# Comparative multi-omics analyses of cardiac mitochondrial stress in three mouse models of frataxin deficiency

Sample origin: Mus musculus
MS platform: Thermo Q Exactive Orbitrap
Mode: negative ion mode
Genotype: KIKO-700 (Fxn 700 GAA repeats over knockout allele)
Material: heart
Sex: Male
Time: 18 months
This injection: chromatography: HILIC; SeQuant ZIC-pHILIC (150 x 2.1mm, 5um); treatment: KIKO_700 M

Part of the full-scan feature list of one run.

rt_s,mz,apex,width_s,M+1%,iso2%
246,112.048,2.1e4,102,-,-
246,173.118,1.5e4,43,-,-
246,140.072,1.5e4,80,-,-
246,213.044,1.5e4,16,-,-
246,205.025,1.5e4,128,-,-
246,151.008,1.5e4,26,-,-
246,82.030,1.3e4,12,-,-
246,148.970,1.3e4,78,-,-
246,180.926,1.2e4,11,-,-
248,177.032,2.6e4,112,-,-
248,128.030,2.3e4,17,-,-
248,106.981,1.4e4,38,-,-
248,206.082,1.4e4,35,-,-
248,256.995,1.2e4,17,-,-
249,112.048,2.0e4,28,-,-
250,177.905,1.6e4,80,-,-
250,166.062,1.3e4,46,-,-
253,157.014,1.4e4,75,-,-
253,216.088,1.4e4,51,-,-
257,121.944,8.6e4,179,-,-
257,112.023,2.3e4,35,-,-
257,194.988,1.3e4,31,-,-
258,149.989,6.0e4,7,-,-
258,128.030,2.1e4,16,-,-
258,145.999,1.6e4,74,-,-
258,431.047,1.4e4,55,-,-
258,132.075,1.3e4,16,-,-
260,234.098,3.3e4,39,-,-
260,100.012,1.3e4,35,-,-
260,123.003,1.2e4,52,-,-
261,92.928,5.6e4,174,-,-
261,213.067,1.7e4,54,-,-
262,112.056,2.2e4,70,-,-
262,128.040,2.2e4,89,-,-
262,119.039,1.7e4,31,-,-
262,141.023,1.5e4,19,-,-
262,151.021,1.4e4,17,-,-
262,154.993,1.3e4,36,-,-
264,202.014,1.7e4,32,-,-
268,169.834,1.4e4,33,-,-
269,149.989,6.7e4,32,-,-
269,147.946,3.9e4,23,-,-
269,149.945,3.5e4,37,-,-
269,220.029,3.3e4,21,-,-
269,177.048,1.7e4,56,-,-
269,162.982,1.3e4,27,-,-
269,83.014,1.3e4,52,-,-
270,123.902,1.3e5,23,-,-
270,116.934,1.2e5,21,-,-
270,128.030,1.8e4,31,-,-
270,166.994,1.6e4,155,-,-
270,119.025,1.5e4,13,-,-
270,167.837,1.5e4,31,-,-
270,221.800,1.2e4,9,-,-
272,204.030,1.2e5,25,8,-
272,160.040,3.5e4,32,-,-
272,172.098,2.9e4,35,-,-
272,103.957,1.5e4,19,-,-
272,203.046,1.4e4,80,-,-
272,310.116,1.3e4,16,-,-
273,125.900,5.4e4,17,-,-
273,146.908,3.3e4,20,-,-
273,168.999,1.4e4,9,-,-
273,148.906,1.4e4,19,-,-
276,127.897,2.4e4,17,-,-
276,223.798,1.7e4,21,-,-
277,263.044,5.9e4,20,-,-
277,133.992,1.8e4,15,-,-
277,151.021,1.3e4,16,-,-
278,179.035,1.2e5,25,-,-
278,290.063,2.7e4,19,-,-
280,183.066,2.1e4,23,-,-
280,265.041,2.1e4,17,-,-
281,227.067,6.8e4,20,-,-
281,122.072,4.7e4,97,-,-
281,287.088,3.1e4,19,-,-
281,150.005,1.6e4,92,-,-
281,107.008,1.2e4,67,-,-
281,132.900,1.2e4,11,-,-
282,109.001,3.5e4,67,-,-
282,109.001,3.4e4,26,-,-
282,125.900,2.7e4,20,-,-
282,151.021,1.4e4,25,-,-
282,167.021,1.2e4,16,-,-
282,82.030,1.2e4,20,-,-
284,110.001,3.9e4,70,-,-
284,210.044,1.7e4,21,-,-
284,133.041,1.5e4,169,-,-
285,168.979,1.8e4,13,-,-
285,112.017,1.8e4,16,-,-
286,193.022,1.8e4,13,-,-
288,172.830,2.6e4,31,-,-
288,256.996,2.0e4,52,-,-
288,132.868,1.7e4,40,-,-
288,195.997,1.6e4,13,-,-
289,170.833,4.9e4,95,-,-
289,198.054,4.6e4,16,-,-
289,138.031,3.4e4,30,-,-
289,200.051,1.8e4,13,-,-
289,177.048,1.7e4,21,-,-
